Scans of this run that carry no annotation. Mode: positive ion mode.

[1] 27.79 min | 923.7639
m/z 320.3860 : 15 / 321.2311 : 12 / 445.2007 : 8 / 571.9937 : 8 / 628.6638 : 24 / 637.0580 : 12 / 639.4157 : 93 / 640.4088 : 79 / 641.5043 : 70 / 642.5186 : 100 / 668.8824 : 11 / 669.8353 : 7 / 751.5199 : 18 / 788.4497 : 12 / 788.9745 : 14 / 805.5033 : 12 / 808.7203 : 19 / 865.3405 : 31 / 865.9088 : 12 / 867.4811 : 15 / 879.8279 : 14 / 889.4009 : 30.

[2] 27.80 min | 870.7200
m/z 319.0782 : 22 / 558.1160 : 2 / 570.5184 : 3 / 587.4222 : 1 / 591.3939 : 1 / 612.4534 : 1 / 613.4633 : 39 / 614.5004 : 6 / 631.5704 : 3 / 696.1949 : 1 / 706.8364 : 2 / 744.3132 : 2 / 764.8701 : 1 / 802.5898 : 4 / 808.1971 : 1 / 810.3426 : 8 / 812.6475 : 25 / 824.3932 : 2 / 849.7873 : 3 / 852.1360 : 3 / 852.6411 : 4 / 870.7276 : 100.

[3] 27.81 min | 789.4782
m/z 385.3277 : 2 / 430.2628 : 2 / 435.6597 : 2 / 473.3243 : 3 / 531.4819 : 7 / 532.3870 : 5 / 533.3037 : 5 / 551.1416 : 19 / 561.2899 : 3 / 563.3923 : 100 / 577.4065 : 2 / 579.2350 : 14 / 613.7338 : 3 / 615.6965 : 2 / 627.4943 : 3 / 631.4565 : 3 / 647.3260 : 2 / 721.3931 : 5 / 729.5128 : 8 / 745.1237 : 3 / 752.9164 : 3 / 771.4802 : 2.

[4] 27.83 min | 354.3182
m/z 110.9384 : 2 / 175.1410 : 2 / 175.9761 : 2 / 212.0353 : 1 / 218.8173 : 8 / 226.9686 : 2 / 266.9876 : 2 / 273.0998 : 1 / 295.2045 : 5 / 296.1555 : 10 / 310.9969 : 2 / 313.1628 : 79 / 314.2317 : 100 / 320.1643 : 3 / 324.2845 : 1 / 327.2753 : 1 / 331.0733 : 29 / 331.9764 : 47 / 337.2120 : 10 / 340.2715 : 1.

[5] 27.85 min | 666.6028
m/z 287.0018 : 10 / 357.1451 : 13 / 369.2443 : 9 / 410.0290 : 12 / 445.4640 : 10 / 493.1875 : 17 / 509.4529 : 15 / 530.5090 : 19 / 547.3133 : 28 / 551.1546 : 12 / 560.8212 : 11 / 563.3923 : 16 / 586.4088 : 9 / 598.5750 : 10 / 599.1953 : 17 / 607.3704 : 100 / 608.3899 : 47 / 623.5365 : 31 / 643.6306 : 10 / 649.1666 : 17 / 650.1808 : 21 / 650.8380 : 10.

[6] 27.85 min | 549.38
m/z 210.9323 : 64 / 249.1302 : 17 / 267.0016 : 100 / 288.9508 : 14 / 310.9479 : 12 / 313.3009 : 11 / 326.9329 : 25 / 361.1915 : 11 / 375.2570 : 11 / 381.2074 : 15 / 412.8040 : 14 / 419.4710 : 16 / 468.4731 : 21 / 480.8664 : 12 / 484.9793 : 13 / 489.2244 : 71 / 492.5297 : 12 / 503.3264 : 14 / 513.1716 : 12 / 530.4581 : 23 / 531.3500 : 86 / 532.1563 : 13.

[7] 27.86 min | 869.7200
m/z 261.1323 : 4 / 318.9669 : 5 / 459.3110 : 4 / 571.2246 : 4 / 573.6686 : 5 / 581.3701 : 7 / 613.2195 : 16 / 613.7537 : 17 / 675.2632 : 4 / 711.1401 : 4 / 752.5412 : 5 / 801.4213 : 4 / 809.3509 : 11 / 811.5528 : 100 / 823.9036 : 8 / 851.0060 : 11 / 851.7260 : 10.

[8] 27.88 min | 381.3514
m/z 135.0224 : 30 / 147.0679 : 43 / 149.1350 : 29 / 161.1498 : 100 / 173.1355 : 38 / 175.1211 : 49 / 186.9506 : 37 / 189.0941 : 39 / 203.1168 : 42 / 215.0921 : 41 / 229.1399 : 38 / 231.2899 : 26 / 241.1803 : 26 / 243.1755 : 59 / 245.2089 : 94 / 269.2714 : 32 / 271.1689 : 71 / 285.2917 : 33 / 299.2013 : 59 / 311.2682 : 90 / 313.0328 : 42 / 363.1928 : 33.

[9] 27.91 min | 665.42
m/z 196.9432 : 4 / 210.8649 : 5 / 213.1358 : 4 / 315.2043 : 5 / 370.3730 : 7 / 409.2569 : 76 / 477.3922 : 37 / 491.3316 : 100 / 492.3853 : 10 / 504.8100 : 8 / 505.3776 : 53 / 519.3035 : 4 / 529.0098 : 7 / 545.3413 : 7 / 599.4958 : 4 / 604.5244 : 5 / 605.4085 : 72 / 607.4214 : 5 / 608.4122 : 10 / 609.2673 : 10 / 619.1755 : 5 / 647.4219 : 9.

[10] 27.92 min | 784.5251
m/z 265.1434 : 9 / 285.3317 : 39 / 303.1617 : 10 / 313.1961 : 92 / 465.1756 : 9 / 484.2355 : 10 / 511.1403 : 36 / 523.0589 : 33 / 523.6129 : 100 / 539.2833 : 82 / 558.7202 : 11 / 576.3466 : 8 / 638.8405 : 9 / 678.5779 : 9 / 681.0542 : 11 / 700.5441 : 19 / 716.0593 : 14 / 718.8021 : 11 / 724.4737 : 8 / 731.3694 : 12 / 740.3917 : 10 / 749.3019 : 13.

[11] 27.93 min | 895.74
m/z 613.5024 : 19 / 620.4258 : 15 / 638.6098 : 20 / 835.5300 : 100 / 836.9142 : 12 / 837.5176 : 32 / 877.4766 : 12.

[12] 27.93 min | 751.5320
m/z 243.2369 : 2 / 368.9938 : 2 / 420.9814 : 2 / 495.2788 : 100 / 496.4234 : 2 / 497.3092 : 47 / 536.6044 : 2 / 541.2387 : 2 / 546.9649 : 2 / 589.3596 : 2 / 614.4874 : 2 / 617.5516 : 3 / 631.4167 : 14 / 634.6615 : 2 / 682.7990 : 8 / 688.5295 : 2 / 691.3279 : 55 / 692.3531 : 3 / 705.1925 : 2 / 709.5678 : 2 / 713.5163 : 2 / 715.6728 : 2.

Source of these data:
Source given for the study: sea water
Instrument: TSQ Vantage (Thermo Scientific)
Method: reverse phase LC, TSQ Vantage SRM, ESI
Material: surface seawater
Setting: coastal bay, surface water
Dataset: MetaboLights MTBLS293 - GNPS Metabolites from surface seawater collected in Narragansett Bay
